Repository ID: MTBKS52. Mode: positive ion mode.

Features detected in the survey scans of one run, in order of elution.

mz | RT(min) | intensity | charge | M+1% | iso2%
450.989 | 1.51 | 6.3e1 | 1 | 43 | -
113.028 | 1.51 | 6.3e1 | - | - | -
222.067 | 1.51 | 5.7e1 | - | - | -
439.995 | 1.51 | 5.9e1 | - | - | -
247.136 | 1.51 | 4.5e1 | - | - | -
157.018 | 1.52 | 7.7e1 | - | - | -
409.025 | 1.52 | 7.5e1 | 1 | 18 | -
440.990 | 1.52 | 7.2e1 | 1 | 11 | -
147.031 | 1.52 | 4.6e1 | - | - | -
189.127 | 1.52 | 3.7e1 | - | - | -
391.987 | 1.52 | 3.4e1 | - | - | -
193.040 | 1.52 | 2.0e1 | - | - | -
215.020 | 1.53 | 4.7e1 | - | - | -
175.027 | 1.53 | 4.1e1 | - | - | -
187.115 | 1.53 | 2.7e1 | - | - | -
248.043 | 1.53 | 2.5e1 | - | - | -
381.084 | 1.54 | 5.9e1 | - | - | -
263.965 | 1.54 | 3.1e1 | - | - | -
261.063 | 1.54 | 2.4e1 | - | - | -
673.187 | 1.56 | 6.6e1 | - | - | -
348.075 | 1.56 | 3.4e1 | - | - | -
348.080 | 1.58 | 4.5e1 | - | - | -
158.965 | 1.59 | 3.0e1 | - | - | -
263.013 | 1.60 | 2.0e1 | - | - | -
166.061 | 1.62 | 2.1e1 | - | - | -
322.086 | 1.65 | 1.8e1 | - | - | -
228.976 | 1.66 | 3.0e1 | - | - | -
158.968 | 1.67 | 3.8e1 | - | - | -
130.969 | 1.67 | 2.6e1 | - | - | -
211.964 | 1.67 | 1.7e1 | - | - | -
170.082 | 1.67 | 1.7e1 | - | - | -
524.209 | 1.69 | 1.6e1 | - | - | -
147.047 | 1.70 | 1.7e1 | - | - | -
170.087 | 1.71 | 2.3e1 | - | - | -
158.966 | 1.72 | 4.7e1 | - | - | -
130.973 | 1.73 | 2.9e1 | - | - | -
139.006 | 1.73 | 2.0e1 | - | - | -
381.091 | 1.73 | 1.7e1 | - | - | -
128.955 | 1.74 | 2.4e1 | - | - | -
348.070 | 1.75 | 2.1e1 | - | - | -
143.960 | 1.76 | 1.8e1 | - | - | -
166.065 | 1.79 | 7.3e1 | - | - | -
121.067 | 1.79 | 3.6e1 | - | - | -
124.052 | 1.79 | 3.4e1 | - | - | -
141.963 | 1.80 | 4.8e1 | - | - | -
645.174 | 1.80 | 4.8e1 | 1 | 43 | -
538.136 | 1.80 | 4.5e1 | - | - | -
278.573 | 1.80 | 1.7e1 | - | - | -
385.092 | 1.81 | 4.7e1 | - | - | -
696.088 | 1.81 | 4.1e1 | - | - | -
158.969 | 1.81 | 3.7e1 | - | - | -
333.149 | 1.83 | 4.8e1 | - | - | -
130.968 | 1.83 | 2.2e1 | - | - | -
245.087 | 1.84 | 2.5e1 | - | - | -
205.123 | 1.85 | 3.0e1 | - | - | -
119.052 | 1.86 | 5.1e1 | - | - | -
355.078 | 1.88 | 7.2e1 | - | - | -
241.159 | 1.88 | 5.6e1 | - | - | -
666.079 | 1.88 | 4.1e1 | 1 | 45 | -
298.572 | 1.88 | 3.9e1 | 2 | 39 | -
307.589 | 1.89 | 7.4e1 | - | - | -
241.163 | 1.89 | 6.9e1 | - | - | -
152.062 | 1.89 | 5.5e1 | - | - | -
219.139 | 1.89 | 4.6e1 | - | - | -
524.207 | 1.89 | 2.9e1 | - | - | -
184.087 | 1.89 | 2.0e1 | - | - | -
260.169 | 1.89 | 5.7e1 | - | - | -
189.961 | 1.89 | 4.6e1 | - | - | -
328.156 | 1.89 | 3.3e1 | - | - | -
275.567 | 1.89 | 1.8e1 | - | - | -
247.133 | 1.90 | 4.2e1 | - | - | -
189.125 | 1.90 | 2.8e1 | - | - | -
142.055 | 1.90 | 1.8e1 | - | - | -
233.155 | 1.92 | 3.8e1 | - | - | -
170.052 | 1.92 | 3.6e1 | - | - | -
169.018 | 1.94 | 3.1e1 | - | - | -
133.109 | 1.95 | 6.3e1 | - | - | -
260.166 | 1.97 | 5.7e1 | - | - | -
219.137 | 1.98 | 3.6e1 | - | - | -
613.156 | 1.98 | 2.0e1 | - | - | -
241.161 | 1.99 | 4.8e1 | - | - | -
229.156 | 2.00 | 5.0e1 | - | - | -
141.966 | 2.00 | 3.6e1 | - | - | -
311.129 | 2.00 | 2.6e1 | - | - | -
233.156 | 2.00 | 5.4e1 | - | - | -
158.969 | 2.00 | 4.8e1 | - | - | -
322.084 | 2.00 | 1.9e1 | - | - | -
260.205 | 2.01 | 2.6e1 | - | - | -
288.215 | 2.01 | 2.4e1 | - | - | -
116.072 | 2.02 | 2.8e1 | - | - | -
780.316 | 2.03 | 3.1e1 | - | - | -
516.233 | 2.03 | 1.7e1 | - | - | -
158.966 | 2.08 | 4.9e1 | - | - | -
143.120 | 2.09 | 1.9e1 | - | - | -
261.152 | 2.10 | 7.4e1 | - | - | -
290.177 | 2.10 | 2.1e1 | - | - | -
246.154 | 2.11 | 4.4e1 | - | - | -
184.065 | 2.11 | 3.6e1 | - | - | -
307.060 | 2.11 | 6.1e1 | - | - | -
246.148 | 2.11 | 4.7e1 | - | - | -
348.073 | 2.11 | 2.4e1 | - | - | -
260.163 | 2.11 | 1.9e1 | - | - | -
277.097 | 2.12 | 3.8e1 | - | - | -
384.229 | 2.12 | 3.5e1 | - | - | -
638.130 | 2.12 | 3.4e1 | - | - | -
288.213 | 2.12 | 2.5e1 | - | - | -
163.065 | 2.13 | 6.6e1 | - | - | -
529.212 | 2.13 | 4.1e1 | - | - | -
468.106 | 2.13 | 2.9e1 | - | - | -
262.021 | 2.13 | 2.8e1 | - | - | -
127.043 | 2.14 | 5.8e1 | - | - | -
422.120 | 2.14 | 2.4e1 | - | - | -
636.136 | 2.15 | 2.0e1 | - | - | -
478.110 | 2.16 | 4.1e1 | - | - | -
113.966 | 2.16 | 3.2e1 | - | - | -
481.109 | 2.17 | 4.2e1 | - | - | -
158.964 | 2.19 | 6.2e1 | - | - | -
568.148 | 2.20 | 7.6e1 | - | - | -
141.964 | 2.22 | 4.2e1 | - | - | -
150.060 | 2.22 | 1.7e1 | - | - | -
306.049 | 2.24 | 4.7e1 | - | - | -
574.139 | 2.24 | 2.5e1 | - | - | -
558.173 | 2.25 | 3.3e1 | - | - | -
130.970 | 2.25 | 2.9e1 | - | - | -
145.052 | 2.25 | 1.7e1 | - | - | -
306.178 | 2.25 | 1.6e1 | - | - | -
253.134 | 2.26 | 3.3e1 | - | - | -
160.080 | 2.27 | 4.0e1 | - | - | -
358.212 | 2.27 | 3.1e1 | - | - | -
491.202 | 2.27 | 2.6e1 | - | - | -
351.116 | 2.27 | 3.9e1 | - | - | -
209.048 | 2.27 | 3.2e1 | - | - | -
335.136 | 2.27 | 2.8e1 | - | - | -
323.071 | 2.27 | 1.9e1 | - | - | -
538.134 | 2.30 | 7.5e1 | - | - | -
356.027 | 2.30 | 2.4e1 | - | - | -
189.130 | 2.32 | 7.7e1 | - | - | -
388.224 | 2.32 | 3.9e1 | - | - | -
286.146 | 2.33 | 5.4e1 | - | - | -
268.116 | 2.33 | 1.7e1 | - | - | -
331.199 | 2.33 | 2.4e1 | - | - | -
342.177 | 2.34 | 1.7e1 | - | - | -
179.054 | 2.37 | 3.6e1 | - | - | -
111.022 | 2.37 | 1.8e1 | - | - | -
215.144 | 2.38 | 4.2e1 | - | - | -
271.082 | 2.38 | 3.6e1 | - | - | -
130.973 | 2.38 | 4.3e1 | - | - | -
113.967 | 2.39 | 4.6e1 | - | - | -
318.176 | 2.39 | 3.4e1 | - | - | -
328.207 | 2.42 | 5.0e1 | - | - | -
321.102 | 2.42 | 4.7e1 | - | - | -
535.128 | 2.42 | 3.4e1 | - | - | -
121.089 | 2.42 | 2.5e1 | - | - | -
187.068 | 2.42 | 2.2e1 | - | - | -
376.174 | 2.42 | 1.9e1 | - | - | -
305.128 | 2.43 | 4.4e1 | - | - | -
186.961 | 2.43 | 2.4e1 | - | - | -
169.056 | 2.44 | 3.9e1 | - | - | -
368.154 | 2.46 | 2.0e1 | - | - | -
443.168 | 2.48 | 2.8e1 | - | - | -
275.114 | 2.48 | 2.2e1 | - | - | -
158.008 | 2.48 | 2.1e1 | - | - | -
116.074 | 2.49 | 3.3e1 | - | - | -
128.956 | 2.51 | 3.8e1 | - | - | -
149.064 | 2.55 | 6.6e1 | - | - | -
103.058 | 2.55 | 5.9e1 | - | - | -
166.405 | 2.55 | 2.7e1 | - | - | -
120.351 | 2.55 | 2.3e1 | - | - | -
107.051 | 2.55 | 3.5e1 | - | - | -
452.177 | 2.56 | 3.6e1 | 1 | 19 | -
338.107 | 2.56 | 2.8e1 | - | - | -
565.158 | 2.57 | 3.1e1 | - | - | -
113.969 | 2.58 | 3.7e1 | - | - | -
219.140 | 2.58 | 2.6e1 | - | - | -
137.063 | 2.59 | 6.7e1 | - | - | -
745.382 | 2.60 | 4.8e1 | - | - | -
344.095 | 2.60 | 3.8e1 | - | - | -
434.167 | 2.60 | 5.5e1 | - | - | -
746.374 | 2.60 | 2.2e1 | - | - | -
111.023 | 2.60 | 2.0e1 | - | - | -
368.105 | 2.61 | 7.2e1 | - | - | -
169.056 | 2.63 | 2.6e1 | - | - | -
404.158 | 2.64 | 5.4e1 | - | - | -
155.039 | 2.64 | 3.7e1 | - | - | -
228.140 | 2.64 | 2.2e1 | - | - | -
227.109 | 2.65 | 3.0e1 | - | - | -
249.133 | 2.66 | 5.3e1 | - | - | -
382.177 | 2.66 | 3.7e1 | - | - | -
186.960 | 2.66 | 2.5e1 | - | - | -
195.129 | 2.66 | 2.3e1 | - | - | -
185.132 | 2.66 | 2.1e1 | - | - | -
483.195 | 2.66 | 2.4e1 | - | - | -
128.954 | 2.67 | 3.8e1 | - | - | -
433.201 | 2.67 | 2.3e1 | - | - | -
422.169 | 2.71 | 6.4e1 | - | - | -
242.102 | 2.71 | 4.5e1 | - | - | -
233.156 | 2.71 | 4.3e1 | - | - | -
173.131 | 2.73 | 4.0e1 | - | - | -
201.129 | 2.74 | 3.9e1 | - | - | -
516.234 | 2.76 | 3.3e1 | - | - | -
